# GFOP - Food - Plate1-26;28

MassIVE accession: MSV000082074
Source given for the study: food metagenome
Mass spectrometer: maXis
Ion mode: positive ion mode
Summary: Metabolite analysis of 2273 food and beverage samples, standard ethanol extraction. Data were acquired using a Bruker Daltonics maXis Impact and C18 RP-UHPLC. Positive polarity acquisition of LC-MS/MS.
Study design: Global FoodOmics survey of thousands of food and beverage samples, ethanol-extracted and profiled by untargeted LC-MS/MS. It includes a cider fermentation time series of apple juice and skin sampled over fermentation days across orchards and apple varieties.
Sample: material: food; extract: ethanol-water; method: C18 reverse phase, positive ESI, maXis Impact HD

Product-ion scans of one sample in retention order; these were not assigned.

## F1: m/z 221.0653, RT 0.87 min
mz	157.049	148.075	139.001	133.050	129.018	120.081	115.038	111.007	103.055	68.998
Abundance	140	114	577	131	158	1000	96	424	169	93

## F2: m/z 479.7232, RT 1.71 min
mz	479.723	422.216	390.696	329.171	277.188	230.137	212.125	159.091	144.079	130.064
Abundance	1000	133	183	149	134	406	250	691	169	242

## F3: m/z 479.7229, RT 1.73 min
mz	479.724	422.711	422.210	399.207	306.171	277.189	230.137	212.126	159.091	130.064
Abundance	1000	150	228	171	199	165	402	219	751	241

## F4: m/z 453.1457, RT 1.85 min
mz	373.136	278.099	232.094	231.111	208.059	172.075	158.096	134.043	131.066	130.064
Abundance	135	163	137	230	219	410	206	218	123	1000

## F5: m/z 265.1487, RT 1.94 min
mz	178.056	177.053	149.059	146.031	145.027	134.095	134.035	120.080	119.084	117.032
Abundance	101	1000	216	85	913	35	39	68	33	235

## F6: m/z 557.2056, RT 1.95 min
mz	232.114	231.110	215.087	214.084	188.068	168.078	159.097	158.095	130.063
Abundance	145	1000	62	358	119	29	56	478	24

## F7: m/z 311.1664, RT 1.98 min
mz	311.163	293.159	233.127	207.112	206.116	205.096	178.084	161.105	159.090	132.079
Abundance	210	141	162	370	692	282	221	241	156	1000

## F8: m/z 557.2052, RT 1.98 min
mz	232.115	231.110	215.088	214.085	188.069	168.080	159.098	158.095	144.078	130.063
Abundance	157	1000	48	381	159	24	59	453	24	37

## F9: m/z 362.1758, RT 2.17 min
mz	327.091	238.101	165.090	165.051	145.045	138.061	137.058	133.062	120.080	110.071
Abundance	73	54	192	83	67	145	1000	172	90	53

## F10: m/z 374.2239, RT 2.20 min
mz	199.178	166.081	164.042	163.037	145.028	135.043	129.102	120.079	86.096	84.081
Abundance	77	35	124	1000	103	108	40	36	109	37

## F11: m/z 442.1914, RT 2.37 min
mz	213.118	212.099	200.137	173.107	169.131	145.085	144.079	136.073	129.100	70.064
Abundance	79	62	52	291	69	96	1000	61	72	58

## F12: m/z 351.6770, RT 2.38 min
mz	331.122	307.089	163.037	156.074	148.110	145.027	136.074	135.043	117.032	110.069
Abundance	34	35	1000	92	47	96	157	197	46	51

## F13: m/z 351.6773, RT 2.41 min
mz	331.125	307.086	164.040	163.037	156.075	145.027	136.074	135.042	117.032	110.070
Abundance	40	46	40	1000	124	116	198	136	58	94

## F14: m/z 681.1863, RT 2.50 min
mz	325.065	324.070	323.068	306.042	260.037	249.051	194.028	177.002	151.981	130.048
Abundance	103	144	1000	76	59	73	478	86	226	55

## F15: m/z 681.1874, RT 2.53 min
mz	325.065	324.071	323.068	306.041	260.037	249.051	194.028	177.001	151.982	130.048
Abundance	86	152	1000	80	53	75	496	78	238	58

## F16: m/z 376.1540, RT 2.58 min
mz	374.134	373.134	194.078	179.066	166.084	145.049	138.060	137.058	127.036	85.027
Abundance	104	71	57	111	50	65	48	1000	49	44

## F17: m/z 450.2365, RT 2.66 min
mz	366.195	273.141	255.130	237.118	235.104	231.110	221.126	207.110	174.075	129.101
Abundance	198	200	938	349	233	179	232	1000	319	162

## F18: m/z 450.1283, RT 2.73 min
mz	409.091	280.051	273.085	231.077	214.050	207.110	130.048	127.020	116.051	99.025
Abundance	150	301	235	220	205	247	207	432	1000	334

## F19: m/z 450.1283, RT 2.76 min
mz	409.091	280.050	273.087	231.076	214.049	207.110	130.049	127.019	116.051	99.025
Abundance	154	292	289	306	202	136	164	407	1000	276

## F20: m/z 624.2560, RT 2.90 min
mz	624.256	622.016	552.218	375.195	256.125	238.114	207.109	185.089	169.095	141.100
Abundance	169	1000	203	135	279	157	157	139	240	213

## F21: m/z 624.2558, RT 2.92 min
mz	624.256	622.015	552.217	256.124	238.114	235.103	221.073	207.109	169.094	141.100
Abundance	188	1000	224	344	195	180	183	201	318	297

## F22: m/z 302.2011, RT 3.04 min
mz	286.120	285.118	283.104	241.093	239.076	237.097	213.097	211.083	195.088	86.096
Abundance	243	1000	228	426	135	157	344	222	137	128

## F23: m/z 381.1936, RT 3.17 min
mz	297.153	263.133	202.118	200.103	150.088	132.050	131.046	129.100	110.069	103.052
Abundance	325	109	197	66	82	95	1000	127	208	76

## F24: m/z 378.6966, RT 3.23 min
mz	297.153	202.117	186.119	150.088	141.099	131.047	129.099	127.084	120.079	110.069
Abundance	343	205	133	101	76	1000	101	81	208	149

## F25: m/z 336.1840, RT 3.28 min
mz	208.064	207.061	175.036	166.083	147.042	143.114	129.100	120.077	110.068	72.080
Abundance	111	1000	587	294	164	364	134	526	175	125

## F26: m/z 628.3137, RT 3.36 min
mz	401.193	327.195	303.131	302.127	229.132	228.129	211.103	205.078	200.135	155.078
Abundance	81	60	150	1000	56	473	56	60	73	119

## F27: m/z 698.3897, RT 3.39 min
mz	529.292	528.289	482.285	318.159	313.186	312.184	268.160	217.113	211.139	183.145
Abundance	175	590	264	396	187	1000	187	597	463	284

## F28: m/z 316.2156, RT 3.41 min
mz	283.101	211.082	188.066	185.065	159.087	157.130	156.077	146.057	144.077	86.095
Abundance	146	93	1000	89	97	564	181	410	443	896

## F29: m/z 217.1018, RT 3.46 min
mz	173.077	155.066	137.056	129.050	127.072	113.057	111.041	101.057	99.042	83.049
Abundance	323	1000	47	69	126	172	516	111	85	209

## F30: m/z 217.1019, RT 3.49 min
mz	173.076	156.071	155.067	127.072	113.058	112.044	111.041	101.058	99.041	83.048
Abundance	356	59	1000	191	184	58	648	213	62	265

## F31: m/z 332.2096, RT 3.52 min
mz	219.129	210.108	201.117	174.129	173.124	142.120	132.099	128.106	120.078	86.095
Abundance	277	63	134	88	1000	125	293	68	121	780

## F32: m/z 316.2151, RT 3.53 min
mz	284.104	283.100	240.078	239.076	212.084	211.081	185.066	157.130	156.077	86.095
Abundance	199	1000	158	895	174	959	270	173	141	214

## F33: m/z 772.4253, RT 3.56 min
mz	772.423	757.425	756.422	755.419	754.415	593.372	592.368	318.173
Abundance	40	24	116	443	1000	25	66	27

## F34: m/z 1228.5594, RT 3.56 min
mz	1228.561	1213.559	1212.555	1211.553	1210.550
Abundance	198	65	225	601	1000

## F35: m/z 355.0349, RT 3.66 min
mz	188.033	176.033	151.979	136.951	130.046	120.008	105.975	84.042	74.022	73.010
Abundance	157	251	1000	613	419	90	135	351	107	96

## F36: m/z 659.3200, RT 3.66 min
mz	659.320	490.223	489.219	415.222	392.170	387.228	268.158	246.110	245.107	217.128
Abundance	45	71	219	44	69	47	109	126	1000	211

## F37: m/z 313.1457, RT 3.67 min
mz	283.098	231.085	213.059	211.080	185.065	166.082	163.034	145.025	121.080	120.078
Abundance	219	68	113	110	106	66	121	68	93	1000

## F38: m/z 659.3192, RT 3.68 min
mz	490.223	489.220	392.170	387.227	268.158	246.111	245.107	217.128	171.109	70.064
Abundance	52	186	73	39	104	128	1000	225	43	38

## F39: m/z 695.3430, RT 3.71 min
mz	695.343	531.302	513.289	474.245	457.220	294.181	293.177	223.109	222.106	221.123
Abundance	1000	32	23	17	33	31	171	39	311	12

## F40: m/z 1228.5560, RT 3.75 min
mz	1228.556	1213.554	1212.552	1211.549	1210.546	755.417	754.412	303.041
Abundance	203	66	235	597	1000	26	61	52

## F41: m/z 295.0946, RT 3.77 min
mz	267.108	223.082	202.118	185.067	163.035	135.039	131.045	115.037	97.026	85.027
Abundance	399	690	155	165	1000	209	433	174	252	202

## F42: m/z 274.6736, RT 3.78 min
mz	273.160	253.165	230.078	202.116	160.073	159.088	146.056	131.045	120.077	86.094
Abundance	1000	33	61	60	30	67	34	155	43	76

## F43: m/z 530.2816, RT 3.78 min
mz	360.183	268.159	263.132	246.124	245.122	218.131	217.128	171.108	120.078	116.068
Abundance	267	128	265	103	629	174	1000	116	146	150

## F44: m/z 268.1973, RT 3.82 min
mz	268.198	251.189	250.187	144.078	142.095	125.069	124.085	107.059	95.059	81.044
Abundance	83	124	1000	79	625	975	998	362	299	550

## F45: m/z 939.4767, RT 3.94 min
mz	939.475	720.832	720.331	719.829	719.329	441.305	329.225	328.222	215.139	187.144
Abundance	341	130	339	758	1000	262	148	872	599	152

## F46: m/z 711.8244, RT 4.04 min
mz	416.233	415.230	318.179	217.081	211.143	205.097	189.084	188.070	183.149	159.091
Abundance	172	586	204	206	366	550	254	1000	409	223

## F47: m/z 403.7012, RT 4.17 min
mz	247.141	245.111	220.149	219.146	217.130	169.095	141.100	121.082	120.079	70.065
Abundance	299	348	84	438	234	142	160	117	1000	183

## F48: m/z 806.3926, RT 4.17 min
mz	806.393	562.292	560.262	490.229	489.226	392.177	247.140	246.113	245.110	217.130
Abundance	171	103	155	128	446	102	114	126	1000	141

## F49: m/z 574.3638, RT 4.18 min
mz	574.364	557.357	556.354	435.267	256.210	255.207	161.130	129.100	122.095	120.080
Abundance	1000	333	877	94	71	319	99	68	142	188

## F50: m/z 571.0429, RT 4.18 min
mz	557.356	556.354	255.208	227.100	219.146	217.131	161.131	129.101	122.095	120.079
Abundance	241	1000	356	108	169	100	115	150	147	358

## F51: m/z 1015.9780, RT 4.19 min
mz	1015.977	983.976	535.320	431.222	422.232	415.226	325.182	212.101	211.141	183.147
Abundance	1000	61	66	67	53	224	117	80	158	92

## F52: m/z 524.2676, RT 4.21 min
mz	462.168	416.348	413.316	412.315	255.209	161.129	145.049	136.074	127.036	120.079
Abundance	522	706	412	1000	607	404	622	515	497	442

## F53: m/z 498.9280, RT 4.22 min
mz	247.140	227.099	219.145	217.130	199.104	186.122	169.095	141.100	129.100	120.079
Abundance	181	274	385	262	124	148	184	166	308	1000

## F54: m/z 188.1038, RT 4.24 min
mz	188.105	174.084	173.081	146.089	145.087	144.078	143.071	130.062	115.053
Abundance	37	26	183	65	1000	122	30	50	22

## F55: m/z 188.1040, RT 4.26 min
mz	188.106	174.086	173.081	146.091	145.086	144.078	130.061	117.068	115.052
Abundance	25	32	147	105	1000	143	27	21	25

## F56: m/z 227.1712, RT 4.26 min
mz	185.099	184.096	183.088	182.151	166.061	154.156	114.091	107.059	105.066	86.096
Abundance	104	1000	30	36	23	135	31	43	23	122

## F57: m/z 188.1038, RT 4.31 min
mz	188.103	174.084	173.080	146.088	145.086	144.078	130.063
Abundance	22	29	202	82	1000	107	35

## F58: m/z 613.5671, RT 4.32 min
mz	594.376	593.375	592.371	430.322	247.140	227.098	219.144	217.130	129.100	120.079
Abundance	97	539	1000	136	83	97	153	100	142	255

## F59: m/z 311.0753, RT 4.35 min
mz	311.074	245.099	218.018	173.057	156.074	156.008	155.066	154.059	108.043	92.048
Abundance	202	149	72	87	1000	437	72	114	334	182

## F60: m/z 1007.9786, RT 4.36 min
mz	1007.978	950.937	905.434	535.312	416.229	415.226	325.181	212.099	211.140	183.146
Abundance	1000	47	46	44	71	289	82	64	128	89

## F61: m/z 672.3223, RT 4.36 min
mz	415.225	325.180	212.099	211.140	205.094	189.070	188.067	183.146	159.089	146.057
Abundance	92	141	238	173	350	124	1000	257	191	163

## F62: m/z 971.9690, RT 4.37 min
mz	971.967	809.383	535.311	416.229	415.226	325.180	318.174	212.099	211.140	183.146
Abundance	1000	62	54	102	399	118	56	119	209	145

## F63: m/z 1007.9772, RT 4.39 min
mz	1007.977	905.433	535.312	416.228	415.225	325.180	318.174	212.099	211.140	183.146
Abundance	1000	54	61	94	376	110	46	85	175	125

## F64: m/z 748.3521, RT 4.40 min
mz	546.261	416.228	415.225	318.175	316.125	211.140	205.093	203.099	185.089	183.146
Abundance	156	278	1000	226	145	533	126	118	129	480

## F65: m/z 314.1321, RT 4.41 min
mz	178.055	177.051	149.057	146.029	145.025	122.066	121.063	117.031	103.053	93.069
Abundance	89	1000	139	64	771	49	639	151	84	46

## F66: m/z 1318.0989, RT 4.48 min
mz	1318.098	929.422	719.330	718.330	690.336	606.251	605.247	534.211	431.222	415.227
Abundance	1000	53	110	297	101	55	177	58	125	133

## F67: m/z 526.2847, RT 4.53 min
mz	417.348	416.346	255.207	163.058	145.048	133.048	127.038	115.038	97.027	85.028
Abundance	340	1000	200	115	297	100	138	122	129	112

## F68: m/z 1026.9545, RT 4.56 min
mz	896.393	895.406	894.404	733.315	497.264	415.225	398.152	313.147	235.090	136.074
Abundance	239	510	1000	182	159	173	212	160	186	311

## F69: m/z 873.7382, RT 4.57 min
mz	719.332	718.328	605.246	416.230	415.228	212.101	211.141	205.095	188.068	183.147
Abundance	224	574	269	254	1000	203	376	499	720	505

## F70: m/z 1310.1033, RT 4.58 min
mz	1310.103	929.420	719.331	718.328	690.334	605.246	534.210	416.231	415.228	211.142
Abundance	1000	34	63	173	63	89	30	45	182	38

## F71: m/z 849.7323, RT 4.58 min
mz	719.331	718.329	690.333	605.247	415.228	212.100	211.142	205.095	188.068	183.147
Abundance	317	751	246	359	1000	334	481	602	875	678

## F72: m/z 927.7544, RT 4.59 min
mz	718.326	416.232	415.227	318.176	212.100	211.142	205.095	188.068	183.147	159.090
Abundance	297	235	1000	202	193	411	337	437	454	164

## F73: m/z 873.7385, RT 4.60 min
mz	719.332	718.328	605.247	416.231	415.228	212.100	211.142	205.095	188.069	183.147
Abundance	247	608	302	251	1000	231	419	528	759	535

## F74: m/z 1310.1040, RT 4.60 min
mz	1310.104	929.421	719.332	718.329	690.334	605.247	534.211	416.231	415.228	211.142
Abundance	1000	38	73	196	72	105	37	49	195	44

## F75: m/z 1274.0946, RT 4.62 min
mz	1274.092	929.421	719.330	718.329	690.332	605.247	534.213	416.232	415.228	211.142
Abundance	1000	58	137	347	120	188	72	128	374	106

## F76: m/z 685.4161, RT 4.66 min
mz	685.415	455.258	441.300	342.176	324.224	245.125	231.167	217.130	211.142	183.147
Abundance	627	385	915	326	479	710	338	408	1000	698

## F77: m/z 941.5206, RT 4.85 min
mz	941.520	730.368	441.300	421.165	292.125	231.169	211.141	197.125	181.095	136.074
Abundance	1000	260	333	671	844	242	252	252	291	592

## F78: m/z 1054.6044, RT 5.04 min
mz	1054.602	648.332	647.330	518.290	441.300	421.165	390.233	292.126	227.173	136.074
Abundance	1000	281	839	330	393	565	264	523	419	555

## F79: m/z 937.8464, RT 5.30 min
mz	930.499	817.418	676.333	675.832	292.126	258.105	231.168	197.126	169.132	136.074
Abundance	974	648	641	763	598	584	871	596	647	1000

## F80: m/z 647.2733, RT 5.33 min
mz	532.212	405.157	404.155	377.165	376.161	310.087	309.084	291.072	263.078	227.102
Abundance	52	52	198	299	1000	65	268	91	49	50

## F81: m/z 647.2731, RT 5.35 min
mz	532.212	404.153	377.165	376.161	309.082	291.073	281.087	227.097	226.115	184.071
Abundance	60	197	267	1000	285	117	71	57	62	55

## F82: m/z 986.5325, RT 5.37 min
mz	731.443	730.942	441.301	421.166	292.126	258.106	231.168	197.126	169.132	136.074
Abundance	523	590	591	502	629	526	648	496	497	1000

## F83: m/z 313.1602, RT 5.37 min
mz	300.060	299.052	283.051	282.049	271.060	255.055	254.054	226.062	167.141	136.015
Abundance	405	61	88	1000	57	93	906	81	226	74

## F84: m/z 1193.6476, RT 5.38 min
mz	1033.595	1032.595	699.379	698.378	638.344	584.316	583.315	455.257	340.158	226.116
Abundance	239	389	398	1000	280	280	826	389	234	309

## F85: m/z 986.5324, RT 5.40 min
mz	731.443	730.943	441.300	421.168	292.126	258.106	231.168	197.126	169.132	136.075
Abundance	611	630	744	614	701	579	802	592	600	1000

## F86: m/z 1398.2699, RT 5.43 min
mz	1398.270	1334.663	1151.676	915.506	914.504	801.422	688.339	541.274	470.237	339.199
Abundance	1000	61	64	64	123	141	116	114	79	62

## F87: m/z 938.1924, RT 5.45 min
mz	914.504	801.423	730.943	667.836	441.302	292.126	231.168	197.127	169.132	136.075
Abundance	805	650	480	642	586	513	1000	521	623	913

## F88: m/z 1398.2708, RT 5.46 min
mz	1398.271	915.508	914.504	802.425	801.422	688.340	541.274	470.237	441.302	339.199
Abundance	1000	80	154	83	170	148	155	107	80	80

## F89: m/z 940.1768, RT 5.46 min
mz	940.179	914.504	801.422	668.337	667.834	441.301	292.126	231.168	169.132	136.075
Abundance	481	754	535	541	582	613	490	1000	564	821

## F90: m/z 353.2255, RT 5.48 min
mz	353.227	203.107	195.138	179.033	147.112	145.102	137.058	135.044	105.066
Abundance	1000	46	50	98	50	75	111	71	50

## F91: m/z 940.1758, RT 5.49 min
mz	915.505	914.504	731.445	668.336	667.835	441.302	231.168	197.126	169.132	136.074
Abundance	443	589	431	488	501	582	1000	461	542	775

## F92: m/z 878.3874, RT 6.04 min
mz	593.255	326.133	310.129	309.126	308.123
Abundance	23	102	21	185	1000

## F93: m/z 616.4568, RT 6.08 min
mz	335.216	333.201	288.148	287.145	286.142	201.053	117.090
Abundance	26	40	26	201	1000	75	24

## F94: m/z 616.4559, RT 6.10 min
mz	539.999	477.986	335.217	333.201	308.123	287.145	286.142	201.054	175.131	117.090
Abundance	70	37	38	105	31	174	1000	81	62	71

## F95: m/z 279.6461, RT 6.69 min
mz	240.097	239.095	216.977	184.073	162.946	147.044	136.930	125.000	95.085	81.072
Abundance	258	126	161	1000	290	184	138	492	172	138

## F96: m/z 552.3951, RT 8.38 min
mz	505.332	447.296	390.252	389.253	331.208	184.077	175.132	157.125	117.093	59.054
Abundance	520	520	505	885	556	405	427	581	1000	380

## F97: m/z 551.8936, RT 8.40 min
mz	505.334	448.300	447.289	389.250	331.210	313.201	175.135	117.092	108.088	99.083
Abundance	626	341	594	349	338	294	436	1000	422	335

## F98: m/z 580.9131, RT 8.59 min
mz	505.332	447.291	389.255	331.217	233.177	175.132	157.112	137.107	117.090	115.074
Abundance	297	300	438	415	333	569	297	326	1000	292

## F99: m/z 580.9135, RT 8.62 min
mz	563.377	506.341	447.287	389.253	233.175	186.127	175.134	157.123	117.091	115.074
Abundance	598	265	487	786	601	271	1000	524	972	328

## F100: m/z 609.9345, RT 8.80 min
mz	505.332	447.298	389.255	371.238	233.173	203.051	175.132	117.093	108.085
Abundance	374	371	437	233	227	250	561	1000	224

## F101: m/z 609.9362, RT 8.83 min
mz	563.375	505.334	447.294	389.251	331.207	233.175	186.124	175.136	157.122	117.092
Abundance	266	329	534	747	279	336	260	420	351	1000

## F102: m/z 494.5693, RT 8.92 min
mz	494.566	184.073
Abundance	1000	48

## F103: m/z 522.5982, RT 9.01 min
mz	522.599	270.319	184.074
Abundance	1000	37	85

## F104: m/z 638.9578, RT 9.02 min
mz	635.745	621.421	563.375	505.341	447.300	389.246	291.220	233.175	175.134	117.093
Abundance	276	276	273	386	365	404	265	294	821	1000

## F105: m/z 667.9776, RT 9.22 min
mz	623.035	622.032	447.295	313.201	233.178	186.129	175.134	157.108	133.085	117.091
Abundance	159	1000	107	117	138	125	253	187	98	330

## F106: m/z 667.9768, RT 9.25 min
mz	622.029	505.337	447.295	389.251	233.175	186.126	175.135	157.104	117.092	115.075
Abundance	1000	147	155	231	173	132	283	132	431	143

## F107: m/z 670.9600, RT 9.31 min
mz	670.956	669.442	623.029	621.423	563.385	505.327	447.292	389.253	157.122	117.092
Abundance	1000	240	99	73	66	67	118	89	44	101

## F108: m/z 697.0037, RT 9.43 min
mz	621.414	563.375	447.295	389.255	313.199	233.174	175.136	137.108	117.092	115.076
Abundance	552	523	754	737	548	491	1000	559	947	918

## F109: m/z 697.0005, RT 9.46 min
mz	679.461	621.422	563.380	505.341	447.294	389.253	371.238	175.132	117.090	108.085
Abundance	358	591	906	548	596	562	345	481	1000	468

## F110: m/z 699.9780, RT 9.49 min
mz	699.979	698.467	603.535	563.375	505.327	447.295	313.199	233.182	157.101	117.092
Abundance	1000	197	78	89	55	85	51	66	50	72

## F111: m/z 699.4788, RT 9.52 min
mz	699.476	679.476	621.425	563.378	505.335	447.291	445.277	389.252	186.125	175.136
Abundance	1000	46	65	46	98	76	59	94	53	70

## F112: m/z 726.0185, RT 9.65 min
mz	679.456	563.370	505.330	448.306	447.292	389.256	233.175	175.133	157.104	117.091
Abundance	402	360	798	309	636	320	353	707	347	1000

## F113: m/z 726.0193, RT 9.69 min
mz	679.464	621.416	563.380	506.338	505.333	447.294	389.260	233.177	184.074	117.092
Abundance	367	558	525	340	500	585	522	395	376	1000

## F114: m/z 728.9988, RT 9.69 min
mz	728.999	727.489	621.423	563.369	505.338	447.292	389.253	331.209	184.075	175.133
Abundance	1000	404	47	45	48	71	66	49	400	66

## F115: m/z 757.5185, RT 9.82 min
mz	757.520	185.078	184.075
Abundance	212	38	1000

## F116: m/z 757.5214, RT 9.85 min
mz	757.518	185.079	184.075
Abundance	326	43	1000

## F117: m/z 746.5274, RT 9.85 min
mz	606.558	605.553	604.540	603.538	577.518	575.503	505.337	185.080	184.074	117.093
Abundance	161	355	75	149	44	135	46	49	1000	65

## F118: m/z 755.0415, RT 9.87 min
mz	751.820	621.429	505.334	447.298	389.253	233.176	186.124	184.075	175.134	117.091
Abundance	39	39	49	62	55	36	39	1000	42	46
